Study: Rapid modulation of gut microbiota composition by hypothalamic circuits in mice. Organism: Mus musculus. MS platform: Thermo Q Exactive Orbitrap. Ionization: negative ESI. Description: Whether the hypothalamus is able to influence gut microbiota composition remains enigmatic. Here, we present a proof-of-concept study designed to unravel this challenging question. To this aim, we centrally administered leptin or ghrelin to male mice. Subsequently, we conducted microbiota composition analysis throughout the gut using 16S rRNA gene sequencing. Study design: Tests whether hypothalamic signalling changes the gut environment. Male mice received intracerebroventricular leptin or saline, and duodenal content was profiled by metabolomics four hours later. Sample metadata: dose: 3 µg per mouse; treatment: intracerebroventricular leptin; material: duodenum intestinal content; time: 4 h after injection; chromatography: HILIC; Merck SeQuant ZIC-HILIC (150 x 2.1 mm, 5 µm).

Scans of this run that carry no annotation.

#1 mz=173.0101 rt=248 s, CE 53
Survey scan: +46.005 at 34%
# Major
165.2787; 118.3308; 50.8000
# Dominant
91.9921

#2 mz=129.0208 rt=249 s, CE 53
# Major
123.9592; 61.0014; 98.9058; 108.9938; 122.9050; 83.9155; 55.0053; 101.0275; 55.0456; 102.0855; 76.0302; 80.9462; 58.9393; 51.0273; 61.0400; 52.9922; 52.9725
# Dominant
84.9439

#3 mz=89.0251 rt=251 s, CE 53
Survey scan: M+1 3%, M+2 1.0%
# Trace
71.0139; 87.0093; 87.2206
# Dominant
89.0251

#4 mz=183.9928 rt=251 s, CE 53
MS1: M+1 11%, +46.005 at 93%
# Trace
74.0793; 58.9969
# Minor
112.9872; 91.9921
# Major
69.9992; 113.9903
# Dominant
68.9958

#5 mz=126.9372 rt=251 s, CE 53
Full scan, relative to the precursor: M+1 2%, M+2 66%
# Minor
91.9897; 71.0045; 61.0505
# Dominant
82.9466

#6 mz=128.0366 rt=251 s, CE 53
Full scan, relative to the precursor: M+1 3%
# Major
91.9917; 58.2320; 117.4515; 91.5787; 56.7428; 62.5660
# Dominant
128.0366

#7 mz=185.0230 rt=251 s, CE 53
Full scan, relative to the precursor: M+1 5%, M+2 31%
# Major
91.9912; 134.7323; 135.1310; 134.6593; 70.1965; 87.7325; 99.1841; 65.1873
# Dominant
68.9959

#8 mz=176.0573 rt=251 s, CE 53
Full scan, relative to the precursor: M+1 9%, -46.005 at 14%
# Dominant
149.2291; 172.2409; 51.1693; 121.2746

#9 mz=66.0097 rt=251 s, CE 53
# Trace
61.1177; 59.0292; 51.6577
# Dominant
66.0099

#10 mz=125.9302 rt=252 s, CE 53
# Major
112.0097; 91.9956
# Dominant
91.9903; 125.9301

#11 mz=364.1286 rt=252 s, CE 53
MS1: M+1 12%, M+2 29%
# Dominant
91.9923; 68.9889; 214.0717; 77.9383; 275.3297; 208.7825

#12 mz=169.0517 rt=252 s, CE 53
# Dominant
91.9905; 116.0621; 58.2994; 101.8420; 70.4097; 83.3418; 60.0851

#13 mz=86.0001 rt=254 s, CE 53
# Minor
62.0531; 66.8164; 52.1383
# Dominant
86.0001

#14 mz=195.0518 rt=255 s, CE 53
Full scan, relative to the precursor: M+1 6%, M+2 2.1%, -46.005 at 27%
# Major
71.0140; 56.0407; 58.0295
# Dominant
59.0137

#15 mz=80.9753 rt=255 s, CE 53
# Dominant
68.9292; 70.5104; 69.7699

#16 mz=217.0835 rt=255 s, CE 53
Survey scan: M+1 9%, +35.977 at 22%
# Major
74.0252; 132.8649
# Dominant
113.0736; 91.9902; 101.0730

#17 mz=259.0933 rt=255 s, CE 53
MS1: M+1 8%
# Major
135.8553; 71.9486; 53.9581
# Dominant
91.9922

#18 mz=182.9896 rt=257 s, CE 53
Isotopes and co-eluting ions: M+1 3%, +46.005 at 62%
# Major
112.9872
# Dominant
68.9959

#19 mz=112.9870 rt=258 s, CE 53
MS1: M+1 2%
# Minor
112.9869
# Dominant
68.9959

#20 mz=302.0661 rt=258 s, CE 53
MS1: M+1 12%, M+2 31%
# Dominant
146.0473; 91.9933; 121.0649; 69.9690; 91.9881

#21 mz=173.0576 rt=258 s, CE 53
# Minor
60.6523; 147.6150; 71.0143; 64.6579; 55.2179
# Major
87.0572
# Dominant
91.9915

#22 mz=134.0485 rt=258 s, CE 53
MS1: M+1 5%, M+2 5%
# Major
52.9117
# Dominant
134.0490; 107.0376; 130.0784; 84.9726

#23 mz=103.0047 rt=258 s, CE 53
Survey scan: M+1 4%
# Major
59.0139; 98.0402
# Dominant
91.9884; 91.9947; 61.9883

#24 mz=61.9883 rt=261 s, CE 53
# Dominant
61.9884

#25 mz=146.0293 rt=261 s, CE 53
# Major
58.9960; 112.0464; 53.0245; 54.0538
# Dominant
91.9906

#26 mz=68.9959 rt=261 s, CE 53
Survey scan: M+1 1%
# Dominant
60.4571

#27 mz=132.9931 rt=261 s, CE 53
# Minor
115.0052; 71.0146
# Major
112.9875
# Dominant
68.9958

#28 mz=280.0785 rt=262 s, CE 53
# Minor
78.9866; 91.9935; 101.0734; 91.9887; 255.2678; 107.0392
# Major
200.0033; 92.0514; 61.9883; 63.9627
# Dominant
79.9578; 120.0470

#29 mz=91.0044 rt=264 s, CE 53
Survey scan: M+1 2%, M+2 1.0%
# Dominant
57.1335; 56.4395; 54.9638; 52.6321

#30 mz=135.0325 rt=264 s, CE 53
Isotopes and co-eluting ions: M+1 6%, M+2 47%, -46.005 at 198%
# Trace
133.0171; 91.9912; 106.0297
# Minor
89.0252
# Major
65.0145; 66.0098
# Dominant
92.0262; 135.0327

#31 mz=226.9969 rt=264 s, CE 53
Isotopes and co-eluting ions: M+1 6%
# Major
59.0141; 57.9522; 63.8912; 97.9384; 138.9580
# Dominant
112.9899; 91.9933; 91.9872; 71.0143

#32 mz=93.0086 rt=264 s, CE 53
# Major
65.9987; 64.0067
# Dominant
65.0146; 93.0104

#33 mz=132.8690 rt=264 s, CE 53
# Minor
71.0139; 106.8618; 109.0376; 115.0050; 104.9189
# Major
112.9866
# Dominant
68.9958; 132.8689; 91.9909

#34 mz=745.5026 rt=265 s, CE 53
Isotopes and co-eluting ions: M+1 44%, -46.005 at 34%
# Minor
279.2326; 255.2326; 152.9975; 245.7861; 111.9292; 96.1028; 111.8810
# Major
745.5053; 91.9945; 91.9880
# Dominant
78.9594

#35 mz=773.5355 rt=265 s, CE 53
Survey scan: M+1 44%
# Minor
279.2343; 583.1610; 764.8155; 280.2228
# Major
91.9911; 773.5437
# Dominant
78.9594

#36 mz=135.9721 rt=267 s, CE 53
# Minor
67.0132; 80.9657; 66.0098; 79.9581; 66.0120
# Major
92.0264; 65.0146; 66.0179; 93.0233
# Dominant
93.0294; 135.9723

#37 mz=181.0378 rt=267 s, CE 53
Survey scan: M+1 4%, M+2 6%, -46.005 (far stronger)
# Minor
76.9707; 79.9580; 66.0100; 120.9615; 91.9900; 164.0795; 65.9260
# Major
65.0146
# Dominant
92.0262; 135.0326

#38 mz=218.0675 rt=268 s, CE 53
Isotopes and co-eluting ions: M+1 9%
# Dominant
91.9911; 91.6215; 96.7401; 216.0316; 96.9472; 79.3724; 53.7955

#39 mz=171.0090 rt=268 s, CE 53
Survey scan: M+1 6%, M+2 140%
# Minor
74.0996
# Major
91.9884; 91.9943; 65.0147
# Dominant
92.0264; 135.0332

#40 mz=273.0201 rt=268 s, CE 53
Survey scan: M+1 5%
# Minor
265.2370; 71.9499
# Major
89.0252; 91.9921; 112.9875; 190.9406
# Dominant
68.9958

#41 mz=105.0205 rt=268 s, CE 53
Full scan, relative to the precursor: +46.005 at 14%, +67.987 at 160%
# Major
59.0139; 75.0091; 60.0387; 56.0122
# Dominant
105.0209; 72.9933

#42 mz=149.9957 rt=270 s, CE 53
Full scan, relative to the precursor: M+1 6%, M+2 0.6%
# Major
83.0986; 50.9254; 81.9098
# Dominant
149.9960; 106.0058

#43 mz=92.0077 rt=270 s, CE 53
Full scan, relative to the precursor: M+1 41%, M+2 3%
# Dominant
65.6806; 70.9694; 79.7300; 71.4558; 85.7209; 63.4087; 84.1467; 71.9775; 58.2724

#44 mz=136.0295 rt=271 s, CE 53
# Trace
67.0070; 105.1184
# Minor
66.0099; 67.0132; 107.0332; 134.0208; 91.9920
# Major
66.0179; 92.0263; 65.0145; 93.0235
# Dominant
93.0298

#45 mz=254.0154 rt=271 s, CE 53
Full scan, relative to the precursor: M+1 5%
# Minor
91.9933; 104.3317; 70.4514; 102.4494; 96.5862; 70.6111; 69.1700; 65.7916
# Dominant
61.9883

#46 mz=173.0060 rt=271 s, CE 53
# Major
65.0147; 129.1041; 84.9269; 69.0016; 57.9199; 62.0844
# Dominant
92.0264; 135.0328; 91.9906

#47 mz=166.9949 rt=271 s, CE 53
# Major
73.3009; 54.4003
# Dominant
68.9957; 91.9924

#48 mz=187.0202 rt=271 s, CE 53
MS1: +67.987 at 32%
# Dominant
183.7770; 91.9924; 104.0534; 75.9904; 58.0019

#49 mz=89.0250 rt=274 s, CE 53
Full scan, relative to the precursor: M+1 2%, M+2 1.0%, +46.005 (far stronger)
# Trace
71.0140; 87.0096; 66.8843; 83.9580; 50.0177
# Dominant
89.0251

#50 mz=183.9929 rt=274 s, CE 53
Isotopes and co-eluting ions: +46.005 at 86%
# Minor
112.9872; 91.9890; 91.9941; 113.9837
# Major
69.9993; 113.9903
# Dominant
68.9959

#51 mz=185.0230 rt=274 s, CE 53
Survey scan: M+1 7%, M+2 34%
# Major
91.9896; 114.9913; 176.0650; 77.8699; 78.0333
# Dominant
68.9958

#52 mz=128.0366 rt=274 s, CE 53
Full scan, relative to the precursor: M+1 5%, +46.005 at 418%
# Minor
55.9820
# Major
91.9921; 116.1190
# Dominant
128.0364

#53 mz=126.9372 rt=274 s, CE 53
# Minor
73.9014; 54.9674
# Major
91.9935; 91.9883
# Dominant
82.9467

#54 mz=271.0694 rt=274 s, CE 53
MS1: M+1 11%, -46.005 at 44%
# Minor
91.9906; 125.0379; 103.8806; 95.0100; 68.9443; 61.0036
# Major
135.0327; 65.0145; 66.0099
# Dominant
92.0263

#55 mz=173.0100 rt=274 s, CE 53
# Minor
73.0165
# Major
65.0147; 71.0143; 91.9934; 109.9370; 52.9584
# Dominant
92.0261; 135.0328

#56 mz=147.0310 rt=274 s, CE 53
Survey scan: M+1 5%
# Dominant
59.0137; 71.0141; 74.9109; 65.9760

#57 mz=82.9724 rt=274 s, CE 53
# Dominant
66.9446; 51.0396

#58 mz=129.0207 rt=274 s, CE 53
# Major
62.2915; 116.0079; 106.6187; 51.7036
# Dominant
84.9438

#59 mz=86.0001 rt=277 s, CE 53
# Minor
68.6163; 56.3711; 55.7425; 51.2682; 51.2240
# Dominant
86.0002

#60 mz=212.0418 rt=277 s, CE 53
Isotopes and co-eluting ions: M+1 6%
# Trace
139.6041; 75.6123; 109.8177; 66.3027; 62.0871; 62.3096; 57.2427
# Minor
182.1783
# Dominant
61.9883
